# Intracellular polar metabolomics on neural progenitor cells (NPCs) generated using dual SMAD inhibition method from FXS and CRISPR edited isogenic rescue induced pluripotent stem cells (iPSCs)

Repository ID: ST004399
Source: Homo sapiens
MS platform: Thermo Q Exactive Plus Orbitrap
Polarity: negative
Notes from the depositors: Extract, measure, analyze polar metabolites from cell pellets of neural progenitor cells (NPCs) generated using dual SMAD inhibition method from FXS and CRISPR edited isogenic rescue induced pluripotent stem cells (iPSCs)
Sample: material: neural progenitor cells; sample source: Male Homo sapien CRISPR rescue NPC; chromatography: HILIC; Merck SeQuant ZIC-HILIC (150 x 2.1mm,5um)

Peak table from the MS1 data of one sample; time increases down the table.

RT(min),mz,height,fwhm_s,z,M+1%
6.44,168.049,7.8e4,10,-,-
6.46,311.169,5.8e5,67,-,-
6.46,152.995,5.1e5,14,-,-
6.46,290.037,3.0e5,14,-,-
6.46,115.050,7.9e4,11,-,-
6.49,133.051,8.0e5,9,-,-
6.49,189.077,4.4e5,84,-,-
6.49,201.077,2.0e5,92,-,-
6.49,135.030,1.8e5,6,-,-
6.49,94.976,1.8e5,11,-,-
6.49,160.062,1.8e5,13,-,-
6.49,203.093,1.4e5,36,-,-
6.49,100.003,1.2e5,97,-,-
6.49,155.035,1.1e5,13,-,-
6.49,215.093,1.0e5,37,-,-
6.49,147.055,7.6e4,17,-,-
6.49,201.088,7.0e4,17,-,-
6.51,360.087,5.3e5,23,1,18
6.51,312.899,1.2e5,23,-,-
6.51,188.093,1.0e5,11,-,-
6.51,137.071,9.1e4,7,-,-
6.51,213.077,8.3e4,17,-,-
6.51,215.056,7.8e4,29,-,-
6.54,124.050,5.9e5,11,-,-
6.54,82.040,5.5e5,19,-,-
6.54,108.019,5.4e5,13,-,-
6.54,282.085,4.5e5,14,1,13
6.54,95.024,4.4e5,19,-,-
6.54,187.062,4.1e5,54,-,-
6.54,125.034,3.9e5,36,-,-
6.54,76.003,3.5e5,9,-,-
6.54,138.066,3.0e5,17,-,-
6.54,134.071,2.4e5,13,-,-
6.54,97.039,2.4e5,13,-,-
6.54,120.019,2.3e5,13,-,-
6.54,94.003,2.3e5,10,-,-
6.54,151.050,2.1e5,34,-,-
6.54,135.066,2.0e5,13,-,-
6.54,127.050,1.9e5,49,-,-
6.54,191.093,1.7e5,10,-,-
6.54,165.077,1.6e5,14,-,-
6.54,110.043,1.6e5,13,-,-
6.54,98.035,1.5e5,10,-,-
6.54,199.073,1.4e5,13,-,-
6.54,178.061,1.4e5,56,-,-
6.54,140.045,1.3e5,10,-,-
6.54,94.991,1.3e5,9,-,-
6.54,158.035,1.2e5,19,-,-
6.54,227.104,1.2e5,41,-,-
6.54,97.003,1.2e5,9,-,-
6.54,232.083,1.1e5,17,-,-
6.54,142.040,1.1e5,14,-,-
6.54,162.030,1.1e5,19,-,-
6.54,79.029,1.0e5,9,-,-
6.54,154.086,1.0e5,43,-,-
6.54,134.972,9.9e4,43,-,-
6.54,84.019,9.4e4,6,-,-
6.54,121.003,8.7e4,13,-,-
6.54,165.066,8.4e4,36,-,-
6.54,174.041,7.2e4,19,-,-
6.54,226.109,7.0e4,9,-,-
6.56,158.045,5.7e5,17,-,-
6.56,124.970,1.2e5,64,-,-
6.56,187.097,1.1e5,32,-,-
6.56,221.154,9.2e4,72,-,-
6.58,133.051,5.2e5,6,-,-
6.58,210.931,1.5e5,60,-,-
6.58,312.172,1.1e5,59,-,-
6.61,140.985,3.5e5,60,-,-
6.61,89.036,1.2e5,113,-,-
6.61,141.066,8.6e4,34,-,-
6.63,110.974,2.4e5,100,-,-
6.63,297.153,2.3e5,66,-,-
6.63,94.976,1.6e5,13,-,-
6.63,251.101,1.4e5,7,-,-
6.63,94.991,1.0e5,7,-,-
6.63,156.951,8.4e4,34,-,-
6.63,229.002,7.1e4,13,-,-
6.64,440.171,1.1e5,19,1,19
6.66,325.184,5.3e5,70,-,-
6.66,265.148,2.6e5,62,-,-
6.66,376.119,1.7e5,17,1,17
6.66,180.033,1.6e5,83,-,-
6.66,447.156,1.5e5,14,1,17
6.66,279.099,1.3e5,27,-,-
6.66,302.136,9.5e4,21,1,10
6.66,166.050,8.7e4,16,-,-
6.66,238.127,1.2e5,63,1,8
6.68,135.970,3.0e5,100,-,-
6.68,235.121,1.7e5,87,-,-
6.68,166.017,1.7e5,69,-,-
6.68,114.050,1.1e5,6,-,-
6.68,208.985,1.0e5,46,-,-
6.68,144.066,9.8e4,79,-,-
6.68,174.022,8.6e4,7,-,-
6.70,133.051,4.9e5,7,-,-
6.70,162.077,1.5e5,40,-,-
6.70,108.044,1.5e5,84,-,-
6.70,138.030,1.3e5,20,-,-
6.70,326.188,1.1e5,73,-,-
